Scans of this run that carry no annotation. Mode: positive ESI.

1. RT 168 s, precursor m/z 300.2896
#m/e,INTENSITY
300.2917,100
296.8343,11
284.2963,13
282.2795,79
265.2732,30
264.2713,70
253.1777,13
207.0293,14
123.1126,11
97.0987,10

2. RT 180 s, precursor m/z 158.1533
#m/e,INTENSITY
158.1520,100
155.0888,12
139.1119,8
131.0862,5
117.0689,8
116.9684,7
115.9629,6
113.9632,8
102.0913,11
90.9452,3

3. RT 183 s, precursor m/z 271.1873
#m/e,INTENSITY
271.1894,100
234.1939,8
195.1403,7
193.9265,9
191.1513,9
187.9741,8
161.0990,8
100.0750,7
88.0490,11
77.0378,9

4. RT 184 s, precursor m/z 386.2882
#m/e,INTENSITY
386.2911,100
356.0212,6
335.0989,10
330.8353,5
257.0701,6
249.1686,5
232.0161,5
194.9420,5
144.1012,10
95.0834,6

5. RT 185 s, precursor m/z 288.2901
#m/e,INTENSITY
288.2869,100
285.7435,8
269.0740,9
257.0558,12
255.1498,8
242.1359,9
202.0856,9
156.1140,10
113.0619,11
106.0896,14

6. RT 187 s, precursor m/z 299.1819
#m/e,INTENSITY
299.1830,100
294.8007,10
292.1291,8
283.1807,10
280.2223,7
264.9949,7
259.1325,8
151.0720,21
123.1184,7
119.0891,12

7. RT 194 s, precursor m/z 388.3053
#m/e,INTENSITY
388.3062,100
358.9407,3
270.1931,5
269.0721,3
267.1769,3
232.9366,3
204.1212,3
191.1742,3
145.0447,3
85.0261,14

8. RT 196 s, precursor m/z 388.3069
#m/e,INTENSITY
388.3051,100
346.9930,7
310.9664,8
294.9872,7
256.2560,8
251.0756,7
244.1282,8
223.0651,10
185.0441,8
85.0266,6

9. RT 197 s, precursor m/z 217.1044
#m/e,INTENSITY
217.1024,100
206.0974,9
196.1228,11
179.0060,7
175.9548,6
159.1167,6
135.1043,5
134.9627,5
132.8369,7
98.9746,8

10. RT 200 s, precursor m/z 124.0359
#m/e,INTENSITY
113.9653,33
80.0497,100
79.8725,65
78.0119,81

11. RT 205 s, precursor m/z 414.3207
#m/e,INTENSITY
414.3227,100
348.9610,6
344.0390,6
334.1799,7
270.0760,6
175.0361,6
145.0522,8
144.0975,7
86.0313,6
85.0271,28

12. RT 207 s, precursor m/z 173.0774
#m/e,INTENSITY
173.0779,100
153.9744,5
150.0157,18
142.0473,9
133.9267,8
132.9595,11
132.0630,9
131.9291,7
118.0882,8
109.0567,6

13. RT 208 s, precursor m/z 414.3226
#m/e,INTENSITY
414.3196,100
412.0505,5
404.2922,5
388.9038,5
339.2223,6
318.1205,5
148.0982,6
119.0876,6
111.1183,6
85.0272,15

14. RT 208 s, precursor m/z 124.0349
#m/e,INTENSITY
124.0361,100
115.9644,51
84.9576,35

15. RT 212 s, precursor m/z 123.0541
#m/e,INTENSITY
123.0542,100
100.0341,7
99.9470,7
82.9436,5
80.0485,7
78.0367,5

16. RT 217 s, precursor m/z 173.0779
#m/e,INTENSITY
173.0792,100
166.9637,8
155.1248,8
149.9408,12
145.0968,7
143.0840,8
131.9762,6
120.9802,9
119.0331,6
113.9412,6

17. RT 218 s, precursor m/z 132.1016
#m/e,INTENSITY
132.0994,84
115.9686,15
87.1010,6
86.0966,100

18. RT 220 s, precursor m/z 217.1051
#m/e,INTENSITY
217.1044,100
198.9415,13
194.0563,11
191.0837,9
181.9185,9
174.9934,10
166.9905,11
149.0030,9
129.0673,9
96.0879,10

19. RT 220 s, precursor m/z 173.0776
#m/e,INTENSITY
173.0755,100
164.9703,8
159.0302,7
154.0834,7
151.9433,5
129.9960,6
126.0912,7
125.9831,5
86.9566,11

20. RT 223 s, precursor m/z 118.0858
#m/e,INTENSITY
118.0867,100
115.0557,5

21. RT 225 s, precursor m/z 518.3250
#m/e,INTENSITY
518.3267,96
516.3015,45
458.2440,5
457.2344,15
311.2618,13
185.0793,5
184.0739,100
146.9812,19
104.1058,19
86.0968,8

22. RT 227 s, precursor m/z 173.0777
#m/e,INTENSITY
173.0773,100
167.9505,5
152.9693,10
149.9374,7
143.9559,7
132.8521,3
131.9290,15
128.9671,9

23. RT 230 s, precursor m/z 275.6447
#m/e,INTENSITY
272.8208,34
267.1379,43
263.1187,38
256.0020,100
252.9566,34
240.0994,68
237.9891,44
214.9349,37
184.0772,55
170.9959,31

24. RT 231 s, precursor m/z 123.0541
#m/e,INTENSITY
123.0555,100
113.9616,16
106.0732,5
80.0498,12

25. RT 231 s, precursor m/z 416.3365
#m/e,INTENSITY
416.3370,100
397.0341,4
271.0478,5
252.0094,4
229.9711,4
135.0818,16
134.1029,4
120.0884,5
119.0859,23
85.0302,10

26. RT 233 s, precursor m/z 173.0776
#m/e,INTENSITY
173.0754,100
167.9677,11
149.9392,9
111.9832,12
109.0994,13

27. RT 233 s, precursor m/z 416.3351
#m/e,INTENSITY
397.3051,45
387.7090,42
297.0424,41
271.2144,39
253.1718,45
158.0149,41
120.0875,55
119.0838,100
107.0891,37
85.0273,39

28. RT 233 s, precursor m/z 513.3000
#m/e,INTENSITY
513.2941,32
484.2689,10
476.2497,7
458.2375,31
457.2301,100
311.2555,16
177.0227,8
149.1358,7
146.9788,11
104.1068,50

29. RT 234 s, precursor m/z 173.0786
#m/e,INTENSITY
173.0796,100
167.9478,9
155.9728,35
153.9560,10
150.0094,10
145.0391,21
131.9313,14
120.9514,11
117.9361,10
84.9576,10

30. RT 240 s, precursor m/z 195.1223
#m/e,INTENSITY
195.1235,45
179.9944,24
173.9855,40
154.0326,19
149.0526,17
135.0431,100
129.0673,19
110.9759,17
107.0725,32
89.0296,21

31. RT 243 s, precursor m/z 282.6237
#m/e,INTENSITY
246.9831,22
228.9756,25
212.8541,17
210.9674,44
190.9632,44
172.9522,20
154.9393,21
136.9305,100
123.0804,15
89.0582,16

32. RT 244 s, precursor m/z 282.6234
#m/e,INTENSITY
256.2619,36
228.9831,67
183.9777,37
172.9511,41
154.9415,44
139.1442,33
136.9294,100
118.9179,63
109.0974,33
81.0607,38

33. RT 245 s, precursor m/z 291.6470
#m/e,INTENSITY
254.9958,33
240.1010,59
228.9737,44
184.0732,100
172.9507,38
162.9491,32
124.9999,35
104.1070,87
88.0366,34
86.0928,30

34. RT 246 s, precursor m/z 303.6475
#m/e,INTENSITY
295.1547,62
252.1014,62
240.1004,60
228.9675,54
184.0750,100
136.9305,73
135.1162,50
106.0486,64
88.0394,85
81.0715,58

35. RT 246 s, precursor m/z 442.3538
#m/e,INTENSITY
442.3562,100
440.8397,4
406.9399,4
151.1213,3
145.0490,6
109.0873,3
95.0833,3
86.0305,3
85.0269,15
83.0843,7

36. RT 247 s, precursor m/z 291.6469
#m/e,INTENSITY
255.1234,49
247.0953,47
231.9811,57
211.1952,56
184.0723,100
177.0466,44
136.9314,44
124.9989,54
105.1116,80
104.1083,57

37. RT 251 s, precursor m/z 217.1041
#m/e,INTENSITY
217.1024,100
194.1084,5
187.1165,8
183.0003,6
176.9523,5
175.1041,6
151.9766,7
133.9645,7
95.0894,6

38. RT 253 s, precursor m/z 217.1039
#m/e,INTENSITY
217.1063,100
213.1685,7
205.0405,6
191.9821,11
177.0182,9
156.0988,11

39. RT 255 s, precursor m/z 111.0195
#m/e,INTENSITY
109.0202,38
107.0130,19
106.0148,42
99.0126,51
97.0098,77
88.0214,18
88.0019,18
87.0022,100
79.0000,18
78.0036,27

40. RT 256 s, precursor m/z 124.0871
#m/e,INTENSITY
124.0876,100
113.9571,22

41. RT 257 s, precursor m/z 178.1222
#m/e,INTENSITY
178.1184,100
155.9345,12
151.0824,9
137.9740,4
135.0048,9
119.0452,12

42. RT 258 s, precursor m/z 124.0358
#m/e,INTENSITY
124.0876,35
124.0554,19
124.0356,21
123.0550,100

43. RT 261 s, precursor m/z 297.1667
#m/e,INTENSITY
277.1578,22
273.0013,37
270.9676,29
256.0016,100
240.9551,26
240.2371,19
240.1014,72
239.2384,83
104.1103,30
96.0892,21

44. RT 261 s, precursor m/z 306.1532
#m/e,INTENSITY
297.1771,93
295.1474,72
286.1638,77
277.1505,98
276.0301,72
239.2339,75
205.0120,61
184.0716,100
181.9616,60
123.1162,84

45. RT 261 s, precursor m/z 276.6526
#m/e,INTENSITY
274.9037,57
270.9795,47
256.0102,47
239.2309,100
187.9120,45
184.0719,57
171.1384,48
167.0381,62
131.0010,64
104.1061,45

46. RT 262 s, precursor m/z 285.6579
#m/e,INTENSITY
267.2018,57
198.9694,54
198.9343,57
185.1432,46
184.0728,100
158.0394,51
154.9413,51
118.9202,65
113.9939,46
104.1088,94

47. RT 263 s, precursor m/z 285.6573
#m/e,INTENSITY
279.1069,40
277.1531,100
267.9169,54
267.1459,41
226.0167,46
184.0673,56
169.1173,40
150.0384,41
131.0020,43
118.9211,50

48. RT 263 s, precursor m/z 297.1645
#m/e,INTENSITY
294.1464,93
285.1427,100
275.2631,57
240.9571,65
240.0848,68
238.0086,73
214.9446,77
201.9612,57
151.1454,57
83.0855,88

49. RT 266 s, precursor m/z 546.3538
#m/e,INTENSITY
546.3498,61
544.3368,100
522.3619,4
486.2690,7
485.2627,20
363.2818,7
339.3217,4
339.2888,12
184.0713,38
146.9816,32

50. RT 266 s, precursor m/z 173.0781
#m/e,INTENSITY
173.0769,100
167.9664,9
162.0048,15
161.0370,11
154.9666,10
149.9743,11
143.9725,11
133.9292,16
131.0290,18
126.9714,15

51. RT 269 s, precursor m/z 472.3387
#m/e,INTENSITY
472.3420,100
430.7904,6
381.9773,6
363.0392,6
352.2156,6
347.0605,6
226.8737,9
177.0365,8
105.0710,6
85.0292,11

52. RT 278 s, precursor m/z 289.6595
#m/e,INTENSITY
258.0131,20
256.0019,31
247.1338,16
240.0983,100
199.9369,16
198.0205,23
184.0716,95
148.0278,18
147.9869,18
79.0575,19

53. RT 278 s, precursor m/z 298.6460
#m/e,INTENSITY
290.1627,46
281.1553,100
280.7460,59
270.9059,41
263.1181,43
217.9812,46
203.1360,37
200.9640,48
181.9788,48
104.0902,57

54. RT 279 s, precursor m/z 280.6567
#m/e,INTENSITY
246.9862,30
243.0455,35
210.9703,30
204.9345,32
184.0726,100
162.9388,30
161.0348,32
149.0243,46
136.9297,54
112.9900,45

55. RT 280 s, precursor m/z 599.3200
#m/e,INTENSITY
597.3740,33
596.3807,43
581.3061,17
340.2924,38
339.2893,100
266.2577,9
265.2506,7
184.0720,66
124.9996,7
104.1057,20

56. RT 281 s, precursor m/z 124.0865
#m/e,INTENSITY
124.0852,100
116.9723,12
115.9638,10
84.9596,20

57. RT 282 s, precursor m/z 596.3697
#m/e,INTENSITY
596.3710,100
581.3132,13
578.3560,13
413.3066,9
339.2849,42
184.0745,69
125.0003,16
116.0664,9
104.1052,21
88.0378,11

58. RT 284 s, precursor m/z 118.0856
#m/e,INTENSITY
118.0857,100
76.9341,5

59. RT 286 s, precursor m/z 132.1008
#m/e,INTENSITY
132.1011,100
122.0163,9
121.9668,4
97.0064,12
90.0583,10
86.0974,53

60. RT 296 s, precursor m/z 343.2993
#m/e,INTENSITY
343.3010,100
175.1486,17
161.1307,15
159.1220,12
149.1402,12
133.0736,16
121.1030,18
117.0681,13
93.0711,13
86.0647,15

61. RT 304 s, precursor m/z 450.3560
#m/e,INTENSITY
450.3538,100
390.2784,16
389.2629,17
388.0587,15
329.1462,11
200.9311,14
144.1039,11
97.0291,11
86.0325,11
85.0269,10

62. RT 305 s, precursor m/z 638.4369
#m/e,INTENSITY
638.4390,55
612.2708,8
547.8243,11
422.7620,10
356.0493,7
313.2831,15
301.1466,8
185.0856,8
184.0718,100
80.0577,12

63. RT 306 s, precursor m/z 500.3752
#m/e,INTENSITY
500.3747,100
497.2584,7
420.1160,8
368.8354,7
360.9644,8
237.2157,9
135.0800,7
119.0842,7
109.0996,7
95.0470,7

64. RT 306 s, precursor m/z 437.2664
#m/e,INTENSITY
419.2562,24
378.8654,11
313.2665,13
312.2531,11
311.2603,100
249.9496,13
213.0383,11
183.0441,51
155.0117,19
149.1376,12

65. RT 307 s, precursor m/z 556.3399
#m/e,INTENSITY
556.3445,100
501.5939,8
495.0718,8
417.3408,9
417.3113,7
415.3256,21
357.1959,12
301.1368,10
280.8753,8
133.0839,10

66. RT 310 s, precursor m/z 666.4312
#m/e,INTENSITY
666.4356,63
528.9737,5
515.4641,6
432.7877,5
411.2110,8
362.2014,6
239.2353,5
184.0730,100
133.0936,7
81.0684,5

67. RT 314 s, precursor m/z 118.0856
#m/e,INTENSITY
118.0856,100
98.9782,10

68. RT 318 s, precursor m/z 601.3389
#m/e,INTENSITY
598.3705,4
584.3519,12
583.3190,15
565.3124,5
487.2550,5
342.3067,20
341.3058,100
269.8650,4
155.0110,7
104.1058,4

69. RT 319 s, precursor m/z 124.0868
#m/e,INTENSITY
124.0883,100
84.9612,15

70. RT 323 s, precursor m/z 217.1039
#m/e,INTENSITY
217.1037,100
202.0241,4
200.1795,11
193.0024,6
192.9147,5
170.0093,6
151.9423,9
115.9637,4
92.9051,6

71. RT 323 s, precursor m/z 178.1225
#m/e,INTENSITY
178.1190,100
158.9645,8
158.0132,7
155.9717,9
153.9335,8
148.0868,6
135.9265,7
120.0500,11
119.0488,27
116.9907,9

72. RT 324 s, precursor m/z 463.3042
#m/e,INTENSITY
463.3057,100
430.7718,6
256.9853,8
227.1261,7
219.0464,6
215.1346,6
183.1111,6
179.0836,8
163.1474,8
149.0123,7

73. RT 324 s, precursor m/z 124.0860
#m/e,INTENSITY
124.0852,18
124.0577,6
124.0395,4
123.0871,6
123.0561,100

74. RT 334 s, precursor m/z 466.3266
#m/e,INTENSITY
466.3329,100
464.2987,15
409.8633,13
316.0459,18
312.3281,26
294.3098,51
291.1417,14
283.1774,17
116.9947,14
101.0627,15

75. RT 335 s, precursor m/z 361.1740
#m/e,INTENSITY
361.1727,100
359.2112,7
342.2571,10
329.1500,9
312.8445,7
311.6789,8
298.8972,7
188.9714,9
165.0710,7
119.0852,7

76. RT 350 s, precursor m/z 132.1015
#m/e,INTENSITY
132.1039,93
120.0229,10
91.0082,11
90.0533,7
86.0953,100

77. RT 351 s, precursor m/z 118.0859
#m/e,INTENSITY
118.0864,100
76.9325,6

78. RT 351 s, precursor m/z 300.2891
#m/e,INTENSITY
300.2852,100
282.2736,19
281.9813,11
266.8445,11
254.9026,11
234.8349,11
230.9503,10
154.9409,10
97.0975,11
81.0636,12

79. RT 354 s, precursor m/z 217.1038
#m/e,INTENSITY
217.1041,100
211.9852,8
175.9386,7
165.0031,5
153.9385,7
136.1206,10
134.9352,6
133.9488,7
133.9242,10
111.0455,10

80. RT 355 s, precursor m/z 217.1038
#m/e,INTENSITY
217.1032,100
196.0127,9
193.2192,6
183.1372,13
177.0111,6
156.8888,7
151.9420,10
133.9685,5
121.1001,6
115.9535,10

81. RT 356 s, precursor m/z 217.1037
#m/e,INTENSITY
217.1048,100
192.9208,7
175.9012,5
174.9588,11
169.9427,6
151.9434,5
135.9283,4
133.9279,4
95.0851,4
91.1151,5

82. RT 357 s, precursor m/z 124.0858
#m/e,INTENSITY
124.0835,100
121.0100,46
115.9702,30

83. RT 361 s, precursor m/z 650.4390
#m/e,INTENSITY
650.4424,61
602.3511,3
560.1790,3
467.4051,3
420.0125,3
185.0738,6
184.0721,100
155.0789,4
155.0290,3
124.9990,3

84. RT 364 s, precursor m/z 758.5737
#m/e,INTENSITY
758.5687,38
755.5186,4
744.2903,3
519.2939,3
494.2016,3
385.2703,3
313.3080,4
185.0765,12
184.0718,100
177.8992,3

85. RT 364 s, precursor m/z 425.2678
#m/e,INTENSITY
425.2655,100
415.0093,5
387.8389,6
387.7701,5
384.7097,5
374.3825,6
339.2404,5
336.1419,10
239.0002,5
85.0271,7

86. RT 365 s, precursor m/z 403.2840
#m/e,INTENSITY
403.2833,100
401.2703,18
343.2294,15
311.2411,12
307.0611,10
293.2182,11
202.1667,11
173.1345,13
169.0996,12
133.0985,25

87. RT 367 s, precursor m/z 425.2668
#m/e,INTENSITY
425.2654,100
398.7562,8
385.9195,9
369.3010,12
354.7899,7
333.8347,9
190.9992,9
183.0417,9
181.0247,7
95.0811,8

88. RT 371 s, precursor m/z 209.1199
#m/e,INTENSITY
209.1182,100
200.1132,15
175.0886,13
171.1173,12
167.0198,15
167.0037,12
163.0124,11
149.0125,25
147.9864,12
130.9998,26

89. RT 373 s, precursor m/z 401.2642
#m/e,INTENSITY
401.2693,18
399.3072,100
398.7647,6
391.8245,5
370.2534,5
338.2089,7
318.9893,5
245.8422,4
238.0036,5
219.1066,4

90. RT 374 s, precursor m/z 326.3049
#m/e,INTENSITY
326.3073,100
324.2862,14
281.9012,12
279.8968,14
279.2895,12
267.9382,14
261.8922,15
158.9087,12
136.0578,13
97.1023,14

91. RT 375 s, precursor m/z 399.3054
#m/e,INTENSITY
399.3037,100
397.3116,12
338.9598,7
321.2533,5
311.2836,5
230.8673,7
163.0131,5
156.9759,5
131.0002,5
85.1022,6

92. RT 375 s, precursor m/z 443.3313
#m/e,INTENSITY
443.3331,100
440.7795,12
400.9942,8
396.2784,9
382.1834,11
303.3752,8
284.9853,9
213.0388,9
188.9403,8
98.1060,8

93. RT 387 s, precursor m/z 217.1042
#m/e,INTENSITY
217.1017,100
205.1138,7
197.9272,13
192.9695,13
175.9056,11
173.9858,20
154.9397,16
147.9650,13
134.8874,9
133.9310,9

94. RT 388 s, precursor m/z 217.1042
#m/e,INTENSITY
217.1037,100
210.9754,9
210.9155,7
176.0838,9
156.9518,7
151.9409,7
142.9515,9
137.0680,9
135.9254,23
85.0270,10

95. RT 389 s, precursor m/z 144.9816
#m/e,INTENSITY
144.9782,17
135.9712,10
131.9616,9
128.9503,8
124.0904,15
121.9656,100
98.9746,7

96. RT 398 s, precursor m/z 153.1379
#m/e,INTENSITY
153.1381,100
148.0264,8
137.9679,9
124.9789,8
124.0825,14
113.9603,4
112.0871,6
111.9581,11

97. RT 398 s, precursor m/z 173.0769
#m/e,INTENSITY
173.0776,100
133.9372,12
130.9646,7

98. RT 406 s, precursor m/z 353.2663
#m/e,INTENSITY
353.2664,100
331.2921,4
331.2130,4
330.1705,6
320.1438,5
311.1712,6
203.8748,5
174.9976,6
171.0333,4
85.1009,7

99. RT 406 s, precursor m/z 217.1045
#m/e,INTENSITY
217.1045,100
215.1206,8
204.9431,9
192.9699,9
192.9122,11
174.9016,12
173.1312,8
151.9402,7
151.0342,22
133.9315,9

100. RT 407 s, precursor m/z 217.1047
#m/e,INTENSITY
217.1024,100
181.1207,15
174.9542,5
174.0647,11
156.8879,6
156.0508,9
136.0551,12
133.9341,10

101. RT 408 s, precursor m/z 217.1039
#m/e,INTENSITY
217.1048,100
189.9374,11
159.0094,8
153.9402,15
151.0451,9
147.9982,16
133.9306,10
132.9291,10
127.1460,9
97.0998,12

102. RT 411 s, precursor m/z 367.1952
#m/e,INTENSITY
367.1930,100
365.2371,7
365.2001,12
335.0281,7
327.7108,9
235.1799,7
163.0457,8
141.0207,7
123.0190,11
101.0656,8

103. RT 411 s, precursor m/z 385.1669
#m/e,INTENSITY
383.1652,100
249.0393,22
217.0217,33
215.0222,29
211.0322,22
203.0323,32
191.0013,53
190.0010,21
189.0068,35
166.9982,34

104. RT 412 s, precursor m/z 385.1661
#m/e,INTENSITY
385.1692,66
383.1664,44
237.0407,51
223.0181,33
215.0217,50
211.0295,35
209.0124,53
189.0041,100
179.0106,33
154.9982,52

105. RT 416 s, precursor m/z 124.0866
#m/e,INTENSITY
124.0860,100
99.0333,4

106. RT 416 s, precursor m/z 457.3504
#m/e,INTENSITY
457.3475,100
423.3632,6
417.9362,5
367.2031,11
359.1855,5
262.9143,5
224.0484,5
184.0663,5
183.0620,4
95.0876,7

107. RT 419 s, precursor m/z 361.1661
#m/e,INTENSITY
361.1682,100
359.1549,32
229.0350,23
223.0239,18
207.0662,17
197.0450,19
189.0043,28
185.0107,18
169.0030,17
143.0010,16

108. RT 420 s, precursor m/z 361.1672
#m/e,INTENSITY
361.1680,100
359.1667,41
263.0521,42
239.0341,24
237.0412,36
229.0289,24
209.0131,28
189.0052,38
167.0014,59
152.9988,24

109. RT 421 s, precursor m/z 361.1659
#m/e,INTENSITY
361.1682,100
359.1665,23
268.0653,17
265.0520,18
203.0179,27
191.0023,22
189.0079,26
185.0088,22
174.9896,26
140.9840,17

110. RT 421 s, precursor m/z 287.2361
#m/e,INTENSITY
287.2383,100
269.2267,13
215.1804,11
161.0899,14
145.1043,10
143.0843,18
133.1024,10
131.0846,13
116.9652,10
105.0716,22

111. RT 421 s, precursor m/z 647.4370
#m/e,INTENSITY
365.2031,2
363.2177,3
362.2071,10
361.2045,33
344.1951,19
344.1584,2
343.1961,100
254.0788,2
229.0714,4
180.8743,2

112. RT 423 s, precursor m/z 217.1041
#m/e,INTENSITY
217.1066,100
193.9112,8
192.9634,8
139.9847,10
134.9235,8
133.9298,12
118.9432,12
97.9921,7
97.0980,13
81.0719,12

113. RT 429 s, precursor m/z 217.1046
#m/e,INTENSITY
217.1045,100
207.1329,14
194.9884,11
176.9232,11
174.9581,11
161.9552,11
132.9552,7
130.9966,9
128.9916,16
86.9698,6

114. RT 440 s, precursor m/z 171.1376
#m/e,INTENSITY
171.1367,100
167.0511,7
155.9735,19

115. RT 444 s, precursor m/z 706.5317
#m/e,INTENSITY
706.5347,47
560.9062,6
459.2629,4
402.8746,3
322.1916,5
185.0767,12
184.0724,100
178.1242,7
147.0717,4
124.9946,6

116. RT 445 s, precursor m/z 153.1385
#m/e,INTENSITY
153.1374,100
142.9679,11
136.0475,10
126.0575,13
109.9784,12
86.9512,11

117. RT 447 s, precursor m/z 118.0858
#m/e,INTENSITY
118.0856,100
76.9336,4

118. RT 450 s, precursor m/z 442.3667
#m/e,INTENSITY
442.3710,100
401.3574,9
400.3535,16
245.1967,10
241.1934,10
225.1638,8
186.0157,10
162.9216,8
157.0826,10
123.1145,19

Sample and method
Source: Mus musculus
Mass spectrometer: Bruker impact HD (Q-TOF)
Preparation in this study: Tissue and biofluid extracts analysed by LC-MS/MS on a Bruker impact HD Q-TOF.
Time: embryonic day 17.5
Project: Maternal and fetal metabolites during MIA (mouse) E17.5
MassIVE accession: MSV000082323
